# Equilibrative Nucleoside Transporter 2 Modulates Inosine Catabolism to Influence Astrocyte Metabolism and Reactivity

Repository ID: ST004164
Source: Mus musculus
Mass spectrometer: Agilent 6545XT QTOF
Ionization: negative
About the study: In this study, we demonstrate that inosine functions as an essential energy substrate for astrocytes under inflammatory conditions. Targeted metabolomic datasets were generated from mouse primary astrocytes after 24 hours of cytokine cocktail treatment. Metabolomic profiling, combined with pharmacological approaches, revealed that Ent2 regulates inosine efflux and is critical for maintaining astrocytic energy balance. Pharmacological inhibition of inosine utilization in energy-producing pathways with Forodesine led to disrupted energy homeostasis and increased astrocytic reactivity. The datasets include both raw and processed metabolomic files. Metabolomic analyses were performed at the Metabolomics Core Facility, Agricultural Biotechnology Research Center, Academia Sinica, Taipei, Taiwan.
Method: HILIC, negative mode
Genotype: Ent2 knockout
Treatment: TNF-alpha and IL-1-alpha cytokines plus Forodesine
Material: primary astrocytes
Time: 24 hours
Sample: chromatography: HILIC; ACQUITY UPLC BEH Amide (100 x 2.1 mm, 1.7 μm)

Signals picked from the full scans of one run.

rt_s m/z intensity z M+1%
223 868.9 7.8e2 - -
223 1032.9 4.9e2 - -
223 141.0 8.7e5 1 3
223 567.0 3.8e4 1 8
223 829.0 6.5e3 1 14
223 911.0 3.3e3 1 21
223 993.0 1.8e3 1 28
223 934.9 8.9e2 - -
223 1016.9 7.3e2 1 66
223 1091.0 5.3e2 - -
224 649.0 4.9e4 1 9
224 731.0 3.5e4 1 10
224 1075.0 7.2e2 - -
224 1157.0 5.8e2 - -
224 1083.0 5.5e2 - -
224 387.0 2.7e5 1 5
224 305.0 2.1e5 1 4
224 469.0 1.3e5 1 6
224 223.0 9.0e4 1 3
224 551.0 8.8e4 1 8
224 633.0 7.8e4 1 9
224 715.0 5.1e4 1 10
224 813.0 1.4e4 1 13
224 895.0 5.3e3 1 19
224 977.0 3.5e3 1 21
224 961.0 2.0e3 - -
224 1059.0 1.3e3 - -
224 985.0 1.1e3 - -
224 1141.0 7.0e2 - -
224 1223.0 5.0e2 - -
224 1067.0 4.9e2 - -
224 1239.0 4.7e2 - -
224 1010.0 4.4e2 - -
224 1149.0 4.3e2 - -
225 797.0 1.5e4 1 14
225 879.0 4.6e3 1 19
225 143.0 3.1e3 - -
225 345.0 3.1e3 - -
225 657.0 2.3e3 - -
225 739.0 1.8e3 - -
225 821.0 1.3e3 - -
225 1043.0 8.9e2 - -
225 903.0 7.6e2 - -
225 575.0 2.9e3 - -
225 493.0 2.1e3 - -
225 755.0 2.0e3 - -
225 837.0 1.6e3 1 18
225 509.0 1.3e3 - -
225 919.0 1.2e3 - -
225 1001.0 1.1e3 - -
225 591.0 3.8e2 - -
226 411.0 3.8e3 1 10
226 673.0 2.3e3 - -
226 591.0 2.3e3 - -
226 263.0 1.8e3 - -
226 427.0 1.6e3 - -
226 770.9 1.1e3 - -
226 852.9 1.1e3 - -
226 97.0 6.1e2 - -
226 127.0 6.1e2 - -
226 607.0 5.1e2 - -
226 329.0 3.4e3 - -
226 427.0 1.6e3 - -
226 509.0 1.6e3 - -
226 360.9 1.1e3 - -
226 525.0 9.0e2 - -
226 786.9 6.2e2 - -
226 868.9 4.5e2 - -
227 181.0 1.5e3 - -
227 606.9 1.5e3 - -
227 524.9 1.2e3 - -
227 541.0 5.1e2 - -
227 337.0 4.9e2 - -
227 622.9 8.4e2 - -
227 704.9 6.9e2 - -
227 376.9 5.5e2 - -
228 157.0 5.8e3 - -
228 99.0 2.5e3 - -
228 247.0 1.6e3 - -
228 638.9 4.0e2 - -
229 442.9 6.9e2 - -
229 540.9 4.5e2 - -
229 159.0 4.1e2 - -
229 119.0 6.2e3 1 7
229 220.9 5.5e2 - -
230 278.9 7.1e2 - -
231 115.0 4.2e2 - -
236 85.0 8.2e2 - -
236 61.0 6.0e2 - -
238 83.0 2.5e3 - -
239 100.9 6.9e3 - -
239 128.0 5.9e2 - -
239 255.2 3.8e2 - -
240 98.9 2.7e4 - -
240 183.0 7.9e2 - -
240 167.0 6.5e2 - -
241 145.1 9.1e3 1 6
241 127.1 1.6e3 - -
241 101.1 6.2e2 - -
243 74.0 1.3e3 - -
243 131.0 4.0e2 - -
244 104.0 2.6e3 - -
245 146.0 5.5e2 - -
247 171.0 9.5e2 - -
247 242.1 1.4e4 1 6
247 316.1 6.7e3 1 11
248 168.0 4.9e2 - -
248 197.0 4.3e2 - -
248 99.0 7.0e2 - -
249 161.0 4.1e2 - -
249 154.9 3.8e2 - -
253 85.0 2.6e4 1 4
253 129.0 1.8e3 - -
255 87.0 2.4e3 - -
255 131.0 6.1e2 - -
255 79.0 1.2e3 - -
256 214.0 6.4e3 1 5
256 140.0 9.5e2 - -
257 536.1 8.2e2 - -
260 320.1 8.9e2 - -
261 87.0 3.4e3 - -
261 125.0 8.7e2 - -
261 101.0 4.5e2 - -
261 239.1 5.6e2 - -
262 179.1 6.4e4 1 4
262 161.0 3.7e3 - -
262 99.0 1.2e3 - -
262 359.1 1.1e3 - -
262 71.0 6.5e2 - -
265 255.2 4.1e2 - -
266 154.9 4.1e2 - -
267 173.0 3.9e2 - -
268 73.0 6.5e3 - -
268 117.0 1.2e3 - -
269 146.0 5.9e2 - -
270 88.0 3.6e3 - -
270 174.0 3.0e3 - -
270 130.1 2.6e3 - -
270 306.1 2.2e3 - -
270 115.0 8.2e2 - -
270 103.0 7.1e2 - -
270 459.0 6.6e2 - -
270 101.0 5.2e2 - -
270 421.1 1.0e4 1 10
270 147.0 1.1e3 - -
270 129.0 5.9e2 - -
270 457.0 5.2e2 - -
271 419.1 6.5e3 1 11
271 272.1 6.0e2 - -
272 102.1 2.8e4 1 3
272 146.0 2.5e4 1 5
272 184.0 1.6e3 - -
272 168.0 1.3e3 - -
272 331.1 5.6e2 - -
272 74.0 5.2e2 - -
272 391.0 3.9e2 - -
273 128.0 4.6e3 1 7
275 61.0 5.3e2 - -
277 307.1 8.0e2 - -
278 170.0 6.6e2 - -
279 88.0 8.9e3 - -
279 132.0 8.3e3 1 6
279 154.0 5.0e2 - -
279 114.0 3.9e2 - -
280 73.0 2.6e3 - -
281 115.0 4.0e3 - -
281 71.0 3.6e3 - -
281 89.0 1.4e3 - -
281 133.0 4.4e3 - -
281 225.1 2.3e3 - -
283 160.1 8.2e2 - -
283 116.1 4.1e2 - -
286 61.0 4.0e2 - -
291 386.0 3.0e3 - -
291 115.0 4.2e2 - -
292 79.0 2.9e3 - -
292 81.0 2.2e3 - -
294 141.0 9.6e2 - -
297 157.0 7.7e2 - -
298 255.2 4.2e2 - -
301 346.1 2.7e3 - -
302 59.0 1.1e3 - -
302 61.0 3.9e2 - -
305 336.0 4.1e2 - -
307 662.1 1.1e3 - -
307 644.0 9.5e2 - -
307 540.1 8.0e2 - -
307 628.1 5.0e2 - -
308 606.1 1.2e4 1 13
308 146.0 3.5e3 1 12
308 121.0 2.2e3 - -
308 190.0 9.8e2 - -
308 80.0 9.4e2 - -
309 97.0 8.1e3 - -
309 333.1 2.0e3 - -
309 77.0 1.3e3 - -
309 194.9 5.6e2 - -
309 116.9 3.9e2 - -
312 157.0 5.2e2 - -
313 77.0 4.6e3 - -
313 136.9 5.3e2 - -
314 173.0 1.5e3 - -
314 154.9 1.4e3 - -
314 95.0 1.3e3 - -
314 197.0 6.1e2 - -
314 487.1 5.8e2 - -
316 323.0 7.7e3 1 11
316 97.0 9.4e2 - -
316 401.0 9.0e2 - -
316 165.0 5.3e2 - -
316 317.1 1.0e3 - -
316 63.0 4.7e2 - -
317 79.0 4.9e4 - -
317 210.0 2.3e3 - -
317 190.0 1.3e3 - -
317 248.0 1.0e3 - -
317 232.0 7.5e2 - -
317 421.1 3.9e2 - -
317 146.0 4.2e3 1 10
317 524.1 1.5e3 - -
317 62.0 4.2e2 - -
319 85.0 6.7e3 - -
319 111.0 4.3e2 - -
319 129.0 9.7e2 - -
320 119.0 2.1e3 - -
320 173.0 1.2e3 - -
320 141.0 7.3e2 - -
321 445.1 2.1e3 - -
321 347.0 2.1e4 1 8
321 369.0 6.6e2 - -
322 385.0 9.9e2 - -
322 154.9 1.0e3 - -
324 229.0 4.8e2 - -
325 196.9 5.0e2 - -
326 232.9 9.6e2 - -
326 99.0 9.4e2 - -
326 296.9 7.1e2 - -
326 199.0 6.9e2 - -
326 314.9 5.2e2 - -
327 97.0 2.0e5 - -
327 194.9 2.4e4 - -
327 176.9 1.1e4 - -
327 236.9 6.1e3 - -
327 292.9 5.7e3 - -
327 63.0 3.8e3 - -
327 414.8 2.3e3 - -
327 174.9 1.8e3 - -
327 254.9 1.7e3 - -
327 390.9 1.6e3 - -
327 488.9 8.2e2 - -
327 314.9 7.5e2 - -
327 412.9 5.5e2 - -
327 234.9 5.5e2 - -
327 586.9 3.8e2 - -
327 79.0 6.0e5 1 0
327 278.9 3.7e3 - -
327 156.9 1.4e3 - -
327 334.9 1.4e3 - -
327 330.9 1.1e3 - -
327 216.9 9.7e2 - -
327 428.9 8.3e2 - -
327 260.9 7.0e2 - -
327 512.8 6.7e2 - -
327 398.9 3.8e2 - -
328 158.9 8.8e2 - -
328 316.9 7.4e2 - -
328 198.9 4.7e2 - -
328 197.0 4.0e2 - -
328 259.0 4.2e2 - -
329 354.1 3.2e3 1 11
329 181.0 4.3e2 - -
329 426.0 2.7e4 1 7
329 524.0 6.4e2 - -
329 422.5 4.8e2 - -
329 250.0 4.4e2 - -
329 129.0 4.4e2 - -
332 178.9 1.2e3 - -
332 322.0 1.0e3 - -
333 140.0 4.4e3 - -
333 238.0 5.3e2 - -
334 167.0 3.2e3 - -
335 185.0 1.4e3 - -
337 101.0 1.1e3 - -
338 338.1 2.1e3 - -
338 73.0 8.4e2 - -
338 117.0 6.0e2 - -
339 73.0 3.9e2 - -
342 86.0 4.8e2 - -
342 103.0 7.8e2 - -
343 147.0 1.9e3 - -
343 362.6 1.5e3 - -
343 129.0 2.6e3 - -
343 726.2 1.7e3 1 26
343 337.0 8.5e2 - -
343 363.1 5.4e2 - -
344 87.0 1.4e4 1 3
344 111.0 1.1e4 - -
344 403.0 2.6e3 - -
344 123.0 4.4e2 - -
344 280.0 3.8e2 - -
344 242.1 7.4e2 - -
345 85.0 9.0e3 - -
345 168.0 3.8e3 - -
345 191.0 1.5e4 1 6
346 59.0 5.3e2 - -
346 296.0 3.9e2 - -
348 174.9 1.1e3 - -
348 610.1 7.4e2 - -
349 295.0 2.6e3 - -
349 112.0 6.3e2 - -
350 294.0 6.3e2 - -
350 373.0 4.1e2 - -
353 592.1 1.3e3 - -
354 543.9 1.3e3 - -
354 528.0 1.2e3 - -
354 588.0 6.3e2 - -
355 506.0 6.2e4 1 6
355 426.0 9.5e2 - -
355 402.0 5.6e2 - -
356 579.0 4.7e3 1 15
356 201.0 4.3e2 - -
358 320.1 1.1e4 1 9
358 302.1 7.1e3 1 10
358 240.1 2.7e3 - -
358 110.0 2.1e3 - -
358 216.1 1.2e3 - -
358 196.1 5.1e2 - -
358 172.1 4.8e2 - -
363 176.9 4.2e2 - -
363 442.0 1.3e3 - -
364 259.0 6.9e2 - -
365 436.1 1.5e3 - -
366 85.0 4.8e2 - -
366 154.9 8.1e2 - -
367 141.0 5.0e2 - -
368 173.0 9.9e2 - -
368 194.9 7.3e2 - -
369 59.0 5.4e2 - -
369 435.1 5.4e2 - -
370 504.9 5.5e2 - -
370 520.9 5.0e2 - -
370 234.0 4.3e2 - -
371 483.0 9.8e3 1 7
372 403.6 8.0e2 - -
373 128.0 4.8e2 - -
373 742.1 4.0e2 - -
373 305.1 2.9e3 - -
373 306.1 1.3e3 - -
373 633.1 9.5e2 - -
373 304.1 6.1e2 - -
373 667.1 5.1e2 - -
374 611.1 4.8e4 1 14
374 272.1 1.2e3 - -
374 649.1 8.9e2 - -
374 305.6 7.8e2 - -
381 145.1 8.7e2 - -
382 482.0 1.6e3 - -
383 535.1 9.5e2 - -
384 79.0 5.5e3 - -
388 79.0 5.5e3 - -
389 295.0 8.7e2 - -
390 522.0 2.5e3 - -
391 435.1 5.8e2 - -
397 216.1 4.4e2 - -
398 255.2 4.3e2 - -
400 85.0 1.1e3 - -
402 77.0 1.2e3 - -
404 79.0 3.3e3 - -
407 79.0 3.3e3 - -
410 85.0 9.0e2 - -
411 79.0 2.8e3 - -
419 85.0 8.3e2 - -
422 165.0 7.5e2 - -
426 79.0 2.3e3 - -
428 197.0 1.1e3 - -
429 194.9 1.2e3 - -
429 176.9 7.3e2 - -
430 85.0 7.8e2 - -
431 116.9 5.4e2 - -
433 85.0 7.3e2 - -
435 85.0 7.6e2 - -
436 79.0 2.1e3 - -
436 175.0 4.1e2 - -
438 121.0 2.2e3 - -
440 234.0 6.7e2 - -
443 79.0 1.9e3 - -
444 85.0 6.5e2 - -
448 85.0 7.1e2 - -
450 435.1 6.7e2 - -
451 121.0 2.1e3 - -
454 234.0 6.3e2 - -
454 85.0 6.5e2 - -
463 197.0 1.2e3 - -
465 79.0 1.6e3 - -
465 80.9 4.1e2 - -
469 85.0 6.6e2 - -
472 79.0 1.5e3 - -
475 85.0 6.4e2 - -
476 79.0 1.4e3 - -
477 234.0 6.2e2 - -
